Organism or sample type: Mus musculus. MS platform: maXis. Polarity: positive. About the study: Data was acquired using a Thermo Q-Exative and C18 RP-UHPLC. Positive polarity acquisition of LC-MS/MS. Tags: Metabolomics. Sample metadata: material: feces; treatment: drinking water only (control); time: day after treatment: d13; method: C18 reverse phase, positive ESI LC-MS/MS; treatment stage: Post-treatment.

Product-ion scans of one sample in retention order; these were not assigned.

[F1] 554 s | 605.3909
* 605.3870/9999
* 461.2769/1891
* 595.3612/1856
* 377.2112/1822
* 233.1680/1811
* 505.3274/1811
* 380.2458/1721
* 133.0877/1687
* 389.2423/1562
* 563.3644/1471
* 255.1548/1449
* 403.2440/1449
* 374.2177/1392
* 157.1235/1336
* 331.1960/1325
* 432.2645/1222
* 410.2443/1144
* 117.0856/1121
* 476.2782/1110
* 447.2820/1098
* 537.3190/1086
* 319.1679/1064
* 424.2602/1053
* 350.2211/1007
* 493.2841/1007
* 363.1884/996
* 433.2288/996
* 491.2996/974
* 145.1013/962
* 168.0999/962
* 419.2480/962
* 89.0555/951
* 365.2128/940

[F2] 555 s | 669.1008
* 669.0933/9999
* 117.0890/1531
* 175.1274/1413
* 667.3911/1321
* 133.0819/1208
* 103.0359/1203
* 108.0834/1172
* 505.3360/1034
* 157.1183/988
* 523.2635/922
* 349.1757/865
* 653.3873/865
* 476.7667/860
* 389.2339/825
* 449.2626/804
* 507.3118/778
* 483.2883/712
* 144.0713/701
* 405.2392/660
* 99.0769/650
* 319.1607/650
* 440.7610/635
* 363.2191/630
* 649.4072/630
* 314.1859/625
* 188.0987/614
* 595.3458/614
* 603.3853/614
* 147.0997/609
* 468.7867/599
* 563.8249/589
* 315.1673/584
* 447.2799/584
* 115.0724/579
* 439.2647/563
* 553.3102/558

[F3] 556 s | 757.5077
* 757.5068/9999
* 447.2839/512
* 505.3280/474
* 389.2445/443
* 117.0887/383
* 621.4056/350
* 563.3715/317
* 175.1304/312
* 233.1686/312
* 115.0751/309
* 679.4477/266
* 133.0833/246
* 331.2044/233
* 755.4566/207
* 197.1096/203
* 221.1329/203
* 157.1196/201
* 215.1438/195
* 313.1966/192
* 87.0428/179
* 736.4776/175
* 255.1532/173
* 166.0868/167
* 360.2040/165
* 520.3109/163
* 493.2910/161
* 521.3274/161
* 737.4973/159
* 595.3494/158
* 469.2744/153
* 305.1515/151
* 99.0753/149
* 144.0754/148
* 545.3646/145
* 462.2716/142
* 551.3260/142

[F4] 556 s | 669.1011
* 669.0956/9999
* 667.3914/1401
* 133.0807/1307
* 115.0726/1175
* 117.0891/1138
* 233.1702/1020
* 144.0716/889
* 377.2069/823
* 447.2817/823
* 417.2588/776
* 175.1311/729
* 389.2444/720
* 387.2269/701
* 157.1202/696
* 487.3139/687
* 375.2289/630
* 437.2221/611
* 665.4368/597
* 633.3741/592
* 468.2921/573
* 469.2834/573
* 666.7324/569
* 498.3026/559
* 433.2715/541
* 177.1107/536
* 389.2092/531
* 477.2859/531
* 143.0854/526
* 639.3762/526
* 449.2603/522
* 503.2881/517
* 666.4179/517

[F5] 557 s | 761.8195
* 758.0061/9999
* 758.5088/9179
* 761.8182/8022
* 759.0071/5092
* 759.5111/1691
* 757.5073/1086
* 117.0884/1036
* 133.0847/660
* 758.5984/568
* 349.1746/552
* 760.0098/527
* 637.4067/503
* 99.0797/475
* 707.7694/443
* 594.3696/431
* 728.9796/419
* 462.2717/413
* 527.3138/410
* 528.8334/394
* 714.7708/388
* 235.1594/381
* 708.1163/372
* 184.8874/366
* 404.2322/363
* 741.4573/360
* 638.4122/357
* 410.7480/351
* 669.3922/347
* 477.7755/344
* 563.3674/344
* 655.3631/344
* 103.0403/341
* 175.1277/341
* 375.2131/338
* 433.2599/338
* 726.4582/332

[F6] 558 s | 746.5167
* 117.0889/9999
* 447.2860/9874
* 389.2463/9017
* 621.4087/5999
* 505.3262/5618
* 679.4486/5122
* 157.1200/4594
* 233.1722/4411
* 115.0736/4345
* 737.4953/3837
* 175.1301/3463
* 448.2889/2784
* 563.3698/2742
* 313.1951/2614
* 390.2505/2516
* 680.4540/2240
* 371.2357/2227
* 331.2034/2149
* 561.3523/2134
* 133.0839/2106
* 738.5007/2042
* 108.0850/1957
* 677.4442/1901
* 506.3314/1895
* 622.4131/1831
* 503.3111/1745
* 99.0792/1633
* 332.2109/1499
* 445.2660/1499
* 157.0999/1392
* 353.1996/1349
* 197.1108/1286
* 564.3790/1286
* 741.4449/1272
* 387.2278/1265
* 687.4513/1194

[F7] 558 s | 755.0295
* 389.2457/9999
* 447.2863/8886
* 505.3304/8656
* 175.1322/8124
* 117.0900/7944
* 621.4090/7856
* 563.3655/6625
* 679.4515/6332
* 448.2910/5312
* 331.2042/5248
* 233.1739/4087
* 313.1922/3869
* 115.0741/3320
* 390.2495/3308
* 99.0801/3244
* 752.4693/2759
* 157.1016/2668
* 197.1142/2593
* 677.4415/2350
* 680.4529/2337
* 561.3475/2312
* 737.4952/2273
* 506.3327/2235
* 371.2311/2146
* 661.4406/2055
* 752.1530/2055
* 503.3139/2043
* 604.4039/1980
* 345.2079/1966
* 144.0712/1929
* 445.2687/1877
* 564.3682/1839
* 159.1340/1749
* 206.1393/1749
* 487.3194/1673
* 622.4146/1673

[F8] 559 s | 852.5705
* 852.5710/9999
* 117.0917/720
* 389.2476/636
* 233.1719/615
* 637.4010/606
* 115.0754/549
* 157.1191/516
* 175.1308/516
* 753.4781/459
* 97.0681/456
* 347.2049/447
* 103.0753/423
* 695.4450/399
* 447.2959/393
* 133.0826/381
* 505.3260/372
* 186.1238/366
* 521.3249/366
* 579.3703/333
* 811.5302/333
* 99.0795/330
* 448.2927/324
* 405.2466/318
* 487.3086/315
* 252.1618/303
* 331.2050/303
* 739.4805/303
* 291.2204/300
* 463.2772/288
* 179.0960/279
* 347.2461/276
* 577.3381/270
* 244.1718/267
* 621.4103/267
* 231.1148/264
* 371.2342/264

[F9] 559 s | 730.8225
* 175.1337/9999
* 419.2575/8964
* 166.0882/8720
* 144.0742/8637
* 177.1127/8222
* 133.0843/8139
* 609.3716/8056
* 432.2673/7851
* 683.4072/7768
* 371.2358/7519
* 157.1254/7192
* 404.2344/6860
* 437.2254/6860
* 117.0893/6816
* 565.3589/6733
* 435.2495/6611
* 463.2818/6611
* 639.3904/6528
* 363.1958/6489
* 151.0862/6323
* 669.4062/6279
* 446.2862/6196
* 523.3047/6157
* 520.3153/6113
* 115.0774/5742
* 475.2889/5742
* 491.2900/5703
* 728.4717/5703
* 461.7860/5537
* 483.2996/5414
* 725.4625/5414
* 527.3204/5371
* 349.1839/5205
* 233.1721/5082
* 484.2812/5082

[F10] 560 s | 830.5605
* 830.5578/9999
* 115.0751/578
* 505.3242/532
* 389.2432/453
* 709.4666/407
* 371.2371/387
* 117.0892/380
* 175.1318/377
* 447.2888/372
* 419.2578/350
* 535.3419/340
* 593.3789/313
* 133.0834/311
* 767.5038/295
* 157.1176/289
* 621.4111/284
* 651.4244/284
* 563.3729/271
* 361.2170/266
* 477.2962/266
* 652.4186/250
* 255.1539/242
* 506.3314/242
* 331.2058/241
* 172.1071/223
* 206.1371/217
* 233.1724/210
* 215.1599/209
* 99.0788/202
* 273.1836/200
* 827.5485/200
* 186.1235/189
* 622.4227/188
* 87.0427/186
* 360.2058/183
* 159.1362/180

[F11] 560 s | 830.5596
* 830.5596/9999
* 535.3401/688
* 117.0893/658
* 108.0861/547
* 186.1217/487
* 175.1333/485
* 115.0736/482
* 197.1138/369
* 157.1019/326
* 825.5485/326
* 621.4166/321
* 563.3685/311
* 447.2899/302
* 477.2982/302
* 389.2472/299
* 505.3293/279
* 244.1649/271
* 826.5603/271
* 593.3779/262
* 545.3581/241
* 206.1435/229
* 291.2160/223
* 506.3311/223
* 215.1430/216
* 419.2552/211
* 651.4229/204
* 709.4604/199
* 233.1733/196
* 157.1200/191
* 770.8359/188
* 549.3477/173
* 491.3097/171
* 767.5048/171
* 487.3224/166
* 371.2313/163
* 503.3073/163

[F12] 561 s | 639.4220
* 639.4168/9999
* 117.0892/1528
* 447.2935/1152
* 505.3311/877
* 349.1811/783
* 421.2390/767
* 133.0859/717
* 367.2169/709
* 389.2498/705
* 175.1324/680
* 157.1183/655
* 319.1768/640
* 433.2718/619
* 331.2050/615
* 108.0841/594
* 177.1104/594
* 99.0776/582
* 186.1212/574
* 431.2739/557
* 480.2796/541
* 563.3756/537
* 380.2447/533
* 483.3020/525
* 390.2500/508
* 594.4022/504
* 233.1724/484
* 317.1969/479
* 371.2385/479
* 477.2950/475
* 424.2565/467
* 453.2699/467
* 621.4237/463
* 350.1812/459

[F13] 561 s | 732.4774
* 732.4756/9999
* 117.0896/1579
* 108.0841/913
* 177.1087/879
* 175.1320/811
* 144.0752/769
* 389.2455/701
* 133.0853/674
* 87.0439/659
* 467.2935/633
* 157.1230/561
* 368.7141/561
* 210.1185/527
* 99.0809/508
* 491.3067/500
* 621.4205/493
* 709.4504/481
* 418.7561/478
* 729.7815/478
* 583.3320/474
* 165.0949/466
* 389.7268/462
* 498.3019/455
* 331.1798/451
* 548.8469/451
* 730.4648/447
* 368.2055/443
* 375.2317/443
* 521.3307/439
* 523.3105/432
* 124.0853/428
* 537.3246/424
* 484.2904/417

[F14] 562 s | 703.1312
* 703.1256/9999
* 117.0910/872
* 233.1744/656
* 115.0736/573
* 133.0867/560
* 175.1334/550
* 103.0379/542
* 439.2719/534
* 389.2452/521
* 99.0801/519
* 367.2160/514
* 440.2508/514
* 477.2969/508
* 435.2573/493
* 108.0871/472
* 695.4509/457
* 97.0621/452
* 519.3195/452
* 505.3229/441
* 537.3250/405
* 377.2143/377
* 535.3450/369
* 87.0433/366
* 177.1116/366
* 579.3582/351
* 681.4313/348
* 609.3972/343
* 388.2391/338
* 556.3337/338
* 419.2600/336
* 697.4284/336
* 151.0869/333
* 347.1959/333

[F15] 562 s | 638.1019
* 389.2494/9999
* 447.2913/7665
* 117.0913/6518
* 115.0730/6298
* 483.2981/5595
* 421.2404/4582
* 479.2790/4316
* 581.3356/3877
* 505.3325/3701
* 537.3303/3457
* 175.1327/3259
* 549.3456/3149
* 313.1963/3039
* 621.4137/2973
* 595.3558/2929
* 108.0839/2863
* 523.3052/2842
* 396.2377/2820
* 403.2390/2820
* 507.3446/2820
* 482.3103/2798
* 409.2602/2776
* 634.3969/2732
* 99.0795/2710
* 454.2779/2710
* 372.2372/2666
* 628.3876/2644
* 197.1110/2622

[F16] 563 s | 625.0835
* 622.0253/9999
* 623.0286/4189
* 625.0772/2252
* 540.0056/788
* 477.9872/666
* 558.0114/619
* 117.0898/573
* 393.9671/481
* 505.3333/421
* 541.0076/386
* 595.3607/375
* 389.2498/343
* 475.9910/335
* 175.1324/309
* 421.2381/307
* 351.9577/300
* 457.9805/289
* 413.9729/263
* 478.9950/260
* 331.2008/259
* 289.9376/254
* 311.9458/249
* 345.2057/244
* 133.0844/241
* 331.9545/239
* 559.0093/238
* 265.9452/236
* 349.9638/233
* 455.9873/233
* 623.3781/226
* 115.0733/213
* 377.2121/196
* 415.9705/189
* 206.9680/185
* 353.9506/184
* 461.2847/183

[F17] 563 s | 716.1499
* 117.0892/9999
* 177.1115/9325
* 175.1330/7870
* 99.0794/7328
* 144.0749/6825
* 133.0848/6586
* 188.1023/6586
* 375.2249/6318
* 447.2748/6318
* 491.3079/6249
* 375.2090/6078
* 115.0744/6044
* 377.2085/5878
* 350.1814/5673
* 233.1721/5541
* 191.1276/5439
* 374.2303/5102
* 614.3921/5034
* 344.2213/4965
* 446.2750/4965
* 419.2560/4897
* 623.4115/4831
* 375.7202/4797
* 655.3767/4797
* 542.8314/4763
* 709.4634/4663
* 535.3463/4594
* 411.2459/4560
* 505.3428/4323
* 424.2621/4223
* 607.4090/4223
* 87.0446/4189
* 683.1733/4155
* 103.0384/4087
* 389.2516/4087
* 712.4642/4087

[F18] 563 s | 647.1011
* 621.4170/9999
* 371.2350/9359
* 103.0360/9110
* 117.0915/8227
* 505.3240/8178
* 433.2415/7929
* 563.3638/7734
* 389.2430/7338
* 447.2869/7240
* 644.4143/7240
* 115.0743/7045
* 99.0766/6601
* 349.1828/6503
* 644.0848/6406
* 419.2528/6205
* 604.3969/6108
* 477.2930/5912
* 186.1234/5761
* 476.2968/5712
* 175.1317/5517
* 506.3298/5517
* 133.0871/5322
* 331.2092/5322
* 624.7351/5322
* 351.2114/5268
* 477.8022/5219
* 197.1141/5170
* 645.0685/5122
* 407.2232/5024
* 284.8098/4926
* 477.2632/4877
* 622.4183/4777
* 603.4066/4729
* 101.0944/4680
* 562.3563/4680
* 549.3550/4631

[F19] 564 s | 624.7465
* 622.0248/9999
* 623.0264/1824
* 624.7411/1590
* 540.0027/1122
* 477.9865/557
* 558.0116/372
* 393.9671/325
* 117.0898/280
* 415.9724/252
* 455.9826/240
* 541.0059/227
* 289.9413/217
* 457.9774/215
* 475.9901/207
* 331.9516/171
* 133.0837/167
* 413.9777/153
* 329.9530/145
* 319.1746/141
* 447.2898/137
* 505.3336/136
* 99.0817/133
* 313.1969/129
* 305.1541/129
* 435.2545/126
* 491.3094/124
* 175.1318/123
* 115.0733/117
* 291.9400/111
* 105.9820/110
* 563.3698/110
* 108.0844/108
* 621.4050/107
* 351.9573/101
* 479.2811/101

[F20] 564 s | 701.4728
* 117.0908/9999
* 133.0864/8246
* 108.0860/7612
* 697.4256/7612
* 175.1313/7509
* 115.0732/7016
* 177.1109/6738
* 144.0743/6630
* 655.3922/6454
* 454.2735/6386
* 698.4512/6142
* 683.4081/5859
* 669.3970/5825
* 159.1407/5683
* 393.2109/5683
* 505.3239/5683
* 447.2823/5649
* 389.2468/5331
* 439.2721/5331
* 381.2367/5229
* 535.3405/5229
* 695.4532/5229
* 349.1800/5122
* 491.3091/5087
* 507.3136/5053
* 99.0769/5019
* 534.8406/4807
* 89.0585/4597
* 388.2420/4597
* 233.1720/4560
* 417.2627/4526
* 375.2315/4492
* 157.1199/4455
* 593.3893/4455
* 461.2854/4421
* 101.0961/4384

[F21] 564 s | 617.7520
* 540.0027/9999
* 117.0897/4670
* 558.0159/4499
* 389.2420/3215
* 447.2881/3069
* 477.9854/2876
* 377.2120/2773
* 432.2615/2761
* 361.2158/2636
* 331.2031/2546
* 393.9680/2455
* 255.1513/2341
* 313.1971/2273
* 609.3789/2239
* 435.2466/2159
* 475.9891/2057
* 505.3343/1965
* 333.1882/1886
* 455.9799/1852
* 614.7250/1795
* 261.1320/1772
* 342.2197/1772
* 403.2493/1761
* 108.0860/1738
* 489.2930/1704
* 413.9715/1693
* 87.0446/1648
* 233.1744/1625
* 309.9466/1625
* 157.1218/1603
* 157.0995/1579
* 333.9497/1579
* 381.2296/1579
* 402.2568/1545
* 380.2456/1500
* 606.3857/1488

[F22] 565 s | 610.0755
* 117.0916/9999
* 175.1320/8081
* 493.2913/6909
* 447.2862/6754
* 108.0851/5559
* 563.3760/5086
* 255.1555/4988
* 381.2289/4463
* 261.1334/4437
* 551.3358/3716
* 389.2521/3664
* 491.3223/3590
* 505.3294/3466
* 433.2404/3391
* 347.1956/3291
* 409.2582/3216
* 372.2393/3167
* 429.2758/3167
* 565.3526/3167
* 405.2461/3142
* 235.1584/3093
* 331.2068/3067
* 352.2072/3041
* 435.2558/3018
* 419.2545/2992
* 507.3019/2892
* 275.1424/2793
* 448.2866/2718
* 526.3342/2692
* 388.2306/2643
* 468.2903/2617
* 375.2333/2569

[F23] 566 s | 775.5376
* 117.0889/9999
* 389.2435/7006
* 447.2856/6967
* 505.3272/6528
* 175.1315/6113
* 563.3664/6000
* 233.1715/4990
* 621.4104/4631
* 680.4530/3435
* 737.4949/3205
* 186.1205/2863
* 506.3317/2854
* 564.3709/2614
* 331.2054/2085
* 679.4559/2076
* 313.1916/2008
* 371.2378/1982
* 561.3508/1931
* 738.4999/1854
* 157.1218/1828
* 177.1132/1828
* 115.0730/1743
* 545.3601/1692
* 623.4189/1598
* 419.2355/1572
* 368.2096/1564
* 390.2516/1564
* 622.4121/1555
* 244.1630/1529
* 519.3012/1452
* 429.2769/1410
* 677.4296/1401
* 99.0788/1333
* 133.0845/1256
* 345.1949/1256
* 188.0996/1239

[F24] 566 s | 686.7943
* 99.0792/9999
* 133.0835/8022
* 177.1129/7343
* 115.0733/6537
* 535.3387/6406
* 233.1729/5649
* 255.1493/5390
* 505.3111/5209
* 390.2523/5053
* 579.3631/4948
* 347.1917/4816
* 593.3776/4816
* 391.2197/4792
* 117.0894/4714
* 87.0420/4609
* 493.2961/4558
* 447.2873/4453
* 503.3100/4453
* 507.3080/4375
* 681.4341/4375
* 505.3222/4323
* 373.2256/4245
* 144.0753/4062
* 454.2790/4035
* 157.1205/4011
* 626.3767/3933
* 175.1322/3879
* 475.3001/3855
* 512.3185/3855
* 395.2466/3645
* 417.2642/3645
* 432.2646/3593
* 151.0824/3567
* 389.2448/3567
* 411.2439/3515
* 639.3961/3515

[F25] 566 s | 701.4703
* 117.0890/9999
* 175.1297/9770
* 621.4097/7836
* 215.1449/7211
* 144.0726/6821
* 133.0852/6655
* 564.3696/6391
* 375.2038/6327
* 177.1108/6064
* 505.3228/6064
* 683.4189/5966
* 669.4144/5703
* 233.1752/5541
* 549.3409/5541
* 679.4596/5473
* 447.2791/5346
* 157.1193/5278
* 429.2756/5117
* 87.0425/4982
* 563.3734/4982
* 477.3024/4819
* 404.2306/4787
* 108.0837/4753
* 577.3392/4753
* 698.4488/4721
* 389.2501/4655
* 611.3461/4558
* 509.2765/4523
* 99.0782/4492
* 462.2752/4458
* 697.7708/4458
* 698.7781/4458
* 367.2148/4426
* 579.3548/4426
* 469.2826/4294

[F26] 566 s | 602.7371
* 389.2450/9999
* 447.2870/8998
* 391.2275/6342
* 333.1880/6166
* 117.0905/5966
* 87.0440/4560
* 410.2515/3984
* 468.2935/3808
* 467.7985/3635
* 439.2782/3559
* 157.1198/3432
* 497.3113/3432
* 133.0858/3359
* 505.3247/3283
* 497.8112/3183
* 564.3776/3156
* 555.3491/3056
* 563.3711/3032
* 600.3938/3032
* 448.2915/2907
* 438.2768/2883
* 175.1309/2832
* 99.0790/2756
* 405.2456/2707
* 467.3015/2707
* 381.2371/2656
* 381.7403/2656
* 372.2246/2632
* 453.2793/2632
* 580.3758/2580
* 323.1932/2556
* 565.3404/2556
* 579.3679/2556
* 449.2728/2531
* 525.3157/2507
* 584.3752/2507

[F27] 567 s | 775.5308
* 447.2836/9999
* 389.2442/8300
* 117.0883/8285
* 505.3235/8276
* 563.3653/8163
* 679.4468/7260
* 175.1306/6996
* 737.4888/6035
* 621.4030/4558
* 390.2437/4135
* 115.0734/3974
* 157.1190/3549
* 186.1192/3542
* 233.1705/3286
* 506.3256/3061
* 313.1926/2981
* 371.2309/2876
* 331.2030/2805
* 564.3658/2795
* 503.3047/2573
* 291.2097/2491
* 99.0786/2380
* 561.3462/2307
* 680.4456/2300
* 448.2870/2252
* 622.4107/2243
* 661.4351/1947
* 177.1145/1931
* 677.4307/1715
* 387.2324/1666
* 197.1092/1603
* 118.0928/1587
* 166.0849/1531
* 255.1504/1498
* 445.2686/1466
* 738.4939/1466

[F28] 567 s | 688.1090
* 688.1069/9999
* 447.2757/711
* 437.2274/613
* 389.2432/589
* 117.0898/581
* 393.2022/553
* 221.1342/454
* 353.1974/443
* 115.0714/428
* 233.1687/428
* 505.3263/414
* 133.0819/396
* 144.0732/392
* 683.4097/388
* 433.2655/368
* 679.4422/358
* 395.2346/355
* 621.4008/349
* 672.9307/343
* 103.0353/336
* 157.1213/332
* 451.2400/324
* 477.2933/313
* 527.3131/308
* 375.2260/298
* 476.7983/296
* 175.1301/293
* 349.1752/283
* 556.3257/283
* 177.1106/278
* 625.3685/278
* 553.3106/264
* 607.3677/261
* 684.4102/261
* 402.2407/253
* 509.2887/251

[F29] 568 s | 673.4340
* 673.4307/9999
* 117.0872/619
* 567.3254/572
* 505.3159/502
* 393.1984/484
* 115.0732/478
* 175.1280/472
* 447.2797/450
* 133.0821/442
* 389.2416/424
* 233.1658/373
* 639.3790/373
* 621.3906/359
* 460.2906/347
* 549.3502/327
* 361.2143/323
* 89.0575/321
* 108.0838/315
* 177.1085/313
* 548.3312/313
* 255.1499/301
* 373.2215/293
* 563.3513/287
* 566.3464/287
* 439.2798/285
* 476.2877/279
* 403.2384/273
* 524.3047/265
* 491.3138/263
* 103.0721/261
* 407.2125/261
* 431.2447/259
* 338.7022/255
* 395.2498/255
* 433.2640/253

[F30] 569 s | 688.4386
* 688.4348/9999
* 447.2809/849
* 117.0873/759
* 621.4052/594
* 563.3624/539
* 389.2405/499
* 393.1985/482
* 440.2577/457
* 505.3192/448
* 233.1718/445
* 133.0813/439
* 405.2007/424
* 567.3214/414
* 411.2300/405
* 115.0717/372
* 679.4431/367
* 89.0571/361
* 506.3287/351
* 495.2650/341
* 175.1305/336
* 177.1060/333
* 87.0399/309
* 498.2925/298
* 683.4038/296
* 394.2000/294
* 99.0773/291
* 504.2998/285
* 549.3497/284
* 607.3831/284
* 353.1903/278
* 469.2721/275
* 230.1414/273
* 313.1915/262
* 431.2498/262
* 437.2240/255

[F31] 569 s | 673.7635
* 673.7599/9999
* 389.2394/1024
* 115.0723/977
* 447.2765/774
* 563.3550/735
* 117.0866/721
* 505.3186/545
* 108.0822/492
* 621.3980/475
* 157.1180/423
* 567.3175/423
* 89.0558/411
* 449.2544/399
* 671.9122/382
* 375.2263/378
* 465.2502/372
* 393.1978/368
* 607.3749/361
* 99.0771/353
* 425.2455/351
* 649.4014/345
* 360.2016/339
* 525.3338/339
* 509.2820/318
* 477.2860/316
* 133.0812/304
* 653.3965/304
* 534.8283/301
* 233.1668/297
* 641.4009/293
* 519.3119/291
* 581.3310/291
* 313.1883/289

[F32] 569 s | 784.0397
* 781.1552/9999
* 447.2799/8544
* 389.2412/7314
* 505.3193/7275
* 621.4025/6288
* 117.0876/5449
* 563.3612/5268
* 781.4900/5190
* 780.8208/3742
* 186.1187/3652
* 175.1284/3645
* 506.3174/3176
* 737.4832/3161
* 781.8241/3147
* 679.4396/3088
* 233.1686/2866
* 331.1982/2717
* 448.2806/2405
* 157.1001/2250
* 564.3656/2226
* 371.2318/2041
* 115.0725/1960
* 782.1558/1804
* 622.4052/1737
* 99.0786/1715
* 157.1198/1388
* 619.3856/1351
* 503.3103/1313
* 313.1890/1202
* 661.4380/1180
* 561.3444/1150
* 215.1457/1084
* 387.2228/1077
* 176.1328/1047
* 206.1354/1039
* 87.0423/1017

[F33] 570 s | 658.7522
* 658.7484/9999
* 117.0871/1117
* 447.2748/690
* 99.0785/688
* 108.0808/634
* 421.2265/612
* 523.2938/528
* 349.1674/498
* 563.3605/498
* 175.1274/473
* 454.2610/467
* 505.3186/462
* 391.2148/435
* 133.0810/433
* 653.3837/433
* 389.2347/429
* 157.1153/384
* 425.2459/384
* 621.3990/374
* 496.3073/357
* 448.2859/355
* 388.7309/346
* 465.2510/338
* 549.3455/329
* 271.1452/319
* 639.3663/319
* 374.2072/317
* 363.1873/315
* 350.1804/312
* 177.1106/306
* 651.3941/300
* 468.2840/293
* 491.3109/291
* 637.3854/291
* 607.3718/285

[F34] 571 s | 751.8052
* 751.8030/9999
* 133.0816/684
* 117.0877/632
* 166.0851/621
* 157.1137/480
* 313.1924/473
* 186.1202/433
* 382.2144/424
* 527.3099/399
* 424.2383/397
* 99.0769/386
* 177.1099/379
* 463.2675/377
* 361.1930/366
* 711.4338/361
* 723.4573/352
* 451.2392/341
* 555.3431/341
* 652.4042/339
* 115.0706/334
* 521.3156/334
* 419.2509/332
* 465.2517/325
* 614.3696/323
* 593.3412/316
* 175.1263/312
* 455.2500/312
* 665.4409/309
* 596.3532/303
* 89.0567/296
* 476.2742/296
* 483.7855/296
* 692.4384/294
* 697.7651/294
* 727.4298/294
* 623.3727/292

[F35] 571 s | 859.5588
* 859.5588/9999
* 419.2401/459
* 117.0873/416
* 447.2731/412
* 709.4506/378
* 99.0754/341
* 679.4359/324
* 825.5154/324
* 175.1273/321
* 389.2371/298
* 621.3983/281
* 805.4802/251
* 362.2148/245
* 477.2915/237
* 147.1029/236
* 251.1794/236
* 505.3272/233
* 826.5275/226
* 535.3234/219
* 115.0721/216
* 491.3030/216
* 361.2109/207
* 563.3547/204
* 651.4117/204
* 652.4077/204
* 295.1951/197
* 186.1163/196
* 767.4949/185
* 665.4412/180
* 680.4327/179
* 815.4836/179
* 478.2865/174
* 255.1518/167
* 593.3649/167
* 786.9981/162
* 738.4829/159

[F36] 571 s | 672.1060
* 447.2744/9999
* 117.0873/9179
* 563.3533/8988
* 505.3132/6786
* 115.0712/6078
* 418.2343/6078
* 389.2298/5864
* 144.0748/5258
* 669.0826/5214
* 581.3332/4826
* 476.2760/4807
* 175.1279/4719
* 361.2033/4611
* 375.2218/4504
* 668.7394/4419
* 621.3929/4311
* 668.4172/4267
* 623.4116/4072
* 157.1139/4008
* 639.3721/3879
* 429.2762/3857
* 621.8889/3835
* 534.3190/3794
* 349.1685/3620
* 408.2108/3469
* 195.1027/3318
* 255.1545/3276
* 331.1960/3276
* 87.0410/3188
* 433.2816/3188
* 351.2116/3103
* 332.1982/3061

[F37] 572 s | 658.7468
* 658.7433/9999
* 363.1847/735
* 447.2750/730
* 505.3170/726
* 117.0865/631
* 389.2347/523
* 115.0704/465
* 483.7838/444
* 305.1455/428
* 313.1854/428
* 490.2858/421
* 639.3701/396
* 563.3492/371
* 491.2927/361
* 581.3220/355
* 87.0394/350
* 89.0585/350
* 621.3940/331
* 465.2475/329
* 175.1270/322
* 331.1975/311
* 570.3454/311
* 483.2870/299
* 425.7388/297
* 197.1055/293
* 653.3808/293
* 108.0825/290
* 206.1319/288
* 133.0797/285
* 367.2047/279
* 512.3038/278
* 291.2029/274
* 215.1371/272
* 157.0970/269

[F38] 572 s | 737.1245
* 737.1256/9999
* 166.0813/478
* 117.0858/350
* 363.1865/350
* 157.1185/345
* 345.1948/343
* 405.2336/343
* 396.2197/334
* 133.0815/320
* 418.2396/316
* 476.2747/316
* 637.3813/313
* 549.3445/311
* 489.2870/307
* 497.3037/304
* 360.1984/297
* 177.1058/291
* 475.2844/291
* 696.4329/284
* 333.1753/282
* 498.2929/282
* 389.2205/270
* 391.2137/270
* 505.3075/268
* 681.4107/266
* 109.0727/263
* 151.0790/263
* 609.3571/263
* 361.1960/256
* 659.4022/256
* 453.2682/249
* 175.1259/247
* 709.4362/245
* 711.4201/245
* 503.2938/242

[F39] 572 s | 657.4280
* 117.0862/9999
* 447.2757/6786
* 389.2367/6684
* 505.3176/5395
* 563.3498/4638
* 654.0624/4519
* 483.2823/4365
* 349.1666/4348
* 133.0816/4331
* 363.1864/4157
* 512.3055/4106
* 305.1496/3867
* 409.2519/3779
* 175.1273/3745
* 621.4003/3728
* 87.0396/3625
* 331.2008/3454
* 89.0579/3366
* 313.1841/3059
* 429.2599/3025
* 173.0892/2990
* 233.1639/2990
* 653.3820/2956
* 395.2300/2834
* 581.3231/2783
* 375.2180/2766
* 503.2984/2766
* 655.4061/2766
* 371.2226/2749
* 541.8230/2749
* 482.2723/2629
* 187.1144/2561

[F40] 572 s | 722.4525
* 722.4476/9999
* 405.2299/706
* 117.0844/621
* 108.0819/609
* 432.2505/555
* 349.1720/527
* 175.1282/521
* 115.0707/444
* 157.1173/440
* 233.1644/438
* 477.2810/436
* 563.3364/436
* 133.0808/430
* 99.0780/426
* 347.1885/420
* 697.4119/404
* 526.3120/396
* 609.3581/388
* 565.3232/380
* 374.2154/374
* 711.4192/364
* 377.2010/352
* 363.1816/350
* 396.2254/314
* 216.1262/308
* 305.1529/304
* 720.0999/304
* 439.7790/302
* 419.2440/298
* 331.1616/294
* 388.2223/292
* 541.3239/292
* 230.1479/289
* 391.2159/289
* 681.4086/289
* 490.2888/285
